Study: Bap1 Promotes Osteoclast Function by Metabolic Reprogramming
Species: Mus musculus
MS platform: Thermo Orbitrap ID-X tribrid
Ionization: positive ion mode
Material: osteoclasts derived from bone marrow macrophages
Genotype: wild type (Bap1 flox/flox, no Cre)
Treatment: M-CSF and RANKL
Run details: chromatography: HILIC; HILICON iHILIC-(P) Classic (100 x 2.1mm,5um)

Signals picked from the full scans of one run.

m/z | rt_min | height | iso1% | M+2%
443.287 | 1.02 | 5.3e5 | 21 | -
722.512 | 1.02 | 4.8e5 | - | -
458.297 | 1.02 | 3.9e5 | - | -
431.232 | 1.02 | 3.7e5 | - | -
510.329 | 1.02 | 3.4e5 | - | -
569.366 | 1.02 | 2.9e5 | - | -
543.350 | 1.02 | 2.8e5 | - | -
405.217 | 1.02 | 2.7e5 | - | -
322.176 | 1.02 | 2.7e5 | - | -
500.308 | 1.02 | 2.6e5 | - | -
531.408 | 1.05 | 8.8e7 | 34 | 5
680.480 | 1.05 | 6.7e6 | 47 | 11
302.207 | 1.05 | 5.7e6 | 14 | -
373.245 | 1.05 | 3.4e6 | 20 | -
338.213 | 1.05 | 2.8e6 | 36 | -
371.316 | 1.05 | 2.2e6 | - | -
670.468 | 1.05 | 1.6e6 | - | -
403.255 | 1.05 | 1.5e6 | 18 | -
249.127 | 1.05 | 1.3e6 | - | -
675.419 | 1.05 | 1.2e6 | 27 | -
315.253 | 1.05 | 1.1e6 | - | -
724.424 | 1.05 | 9.1e5 | 38 | -
408.293 | 1.05 | 8.6e5 | - | -
550.446 | 1.05 | 7.7e5 | - | -
429.271 | 1.05 | 7.4e5 | 20 | -
456.282 | 1.05 | 7.4e5 | - | -
393.213 | 1.05 | 6.6e5 | 27 | -
350.174 | 1.05 | 6.4e5 | - | -
328.223 | 1.05 | 6.4e5 | - | -
604.385 | 1.05 | 6.0e5 | 52 | -
556.530 | 1.05 | 6.0e5 | - | -
382.245 | 1.05 | 5.7e5 | - | -
513.507 | 1.05 | 5.5e5 | - | -
360.195 | 1.05 | 5.2e5 | - | -
496.313 | 1.05 | 5.0e5 | - | -
209.154 | 1.05 | 4.9e5 | - | -
173.477 | 1.05 | 4.3e5 | - | -
171.113 | 1.05 | 4.1e5 | - | -
439.292 | 1.05 | 4.0e5 | - | -
529.335 | 1.05 | 3.8e5 | - | -
417.234 | 1.05 | 3.7e5 | - | -
463.256 | 1.05 | 3.3e5 | - | -
198.185 | 1.05 | 3.0e5 | - | -
660.372 | 1.05 | 2.9e5 | - | -
433.266 | 1.05 | 2.8e5 | - | -
437.239 | 1.05 | 2.8e5 | - | -
144.982 | 1.05 | 2.7e5 | - | -
449.206 | 1.05 | 2.7e5 | - | -
526.324 | 1.05 | 2.6e5 | - | -
415.212 | 1.08 | 2.3e7 | 25 | 4
432.238 | 1.08 | 2.1e7 | 26 | 3
393.286 | 1.08 | 5.0e6 | 24 | -
318.202 | 1.08 | 1.6e6 | - | -
473.265 | 1.08 | 1.3e6 | 33 | -
281.138 | 1.08 | 8.3e5 | - | -
352.321 | 1.08 | 6.1e5 | - | -
460.269 | 1.08 | 5.5e5 | 27 | -
527.319 | 1.08 | 5.1e5 | - | -
425.276 | 1.08 | 4.7e5 | - | -
377.263 | 1.08 | 4.2e5 | - | -
822.600 | 1.08 | 3.4e5 | 43 | -
474.292 | 1.08 | 3.3e5 | - | -
113.060 | 1.08 | 2.9e5 | - | -
295.118 | 1.08 | 2.8e5 | - | -
794.606 | 1.10 | 3.7e6 | 55 | 14
834.600 | 1.10 | 3.1e6 | 52 | -
836.615 | 1.10 | 2.3e6 | 63 | 28
387.180 | 1.10 | 1.3e6 | 27 | -
359.229 | 1.10 | 1.3e6 | 18 | -
792.590 | 1.10 | 1.2e6 | 58 | -
820.621 | 1.10 | 1.1e6 | 50 | -
389.239 | 1.10 | 9.5e5 | 19 | -
404.207 | 1.10 | 7.3e5 | - | -
556.303 | 1.10 | 6.1e5 | 30 | -
856.584 | 1.10 | 5.6e5 | 43 | -
830.570 | 1.10 | 5.4e5 | 51 | -
854.569 | 1.10 | 5.2e5 | - | -
822.636 | 1.10 | 5.1e5 | - | -
415.204 | 1.10 | 4.8e5 | - | -
444.282 | 1.10 | 4.3e5 | - | -
780.590 | 1.10 | 3.6e5 | 42 | -
267.134 | 1.10 | 3.5e5 | - | -
520.277 | 1.10 | 3.4e5 | - | -
522.304 | 1.10 | 3.2e5 | - | -
486.292 | 1.10 | 3.0e5 | - | -
862.631 | 1.10 | 2.9e5 | - | -
760.585 | 1.13 | 1.3e7 | 45 | 13
782.569 | 1.13 | 1.3e7 | 47 | -
808.585 | 1.13 | 1.1e7 | 51 | -
732.554 | 1.13 | 1.0e7 | 42 | 22
758.570 | 1.13 | 6.7e6 | 41 | -
810.600 | 1.13 | 6.4e6 | 51 | 16
786.601 | 1.13 | 4.8e6 | 50 | 11
806.570 | 1.13 | 4.3e6 | 47 | -
470.297 | 1.13 | 2.2e6 | 23 | -
780.554 | 1.13 | 2.1e6 | 54 | -
768.590 | 1.13 | 2.0e6 | 50 | 11
832.585 | 1.13 | 1.7e6 | 58 | -
530.288 | 1.13 | 1.6e6 | 30 | -
746.570 | 1.13 | 1.5e6 | 51 | -
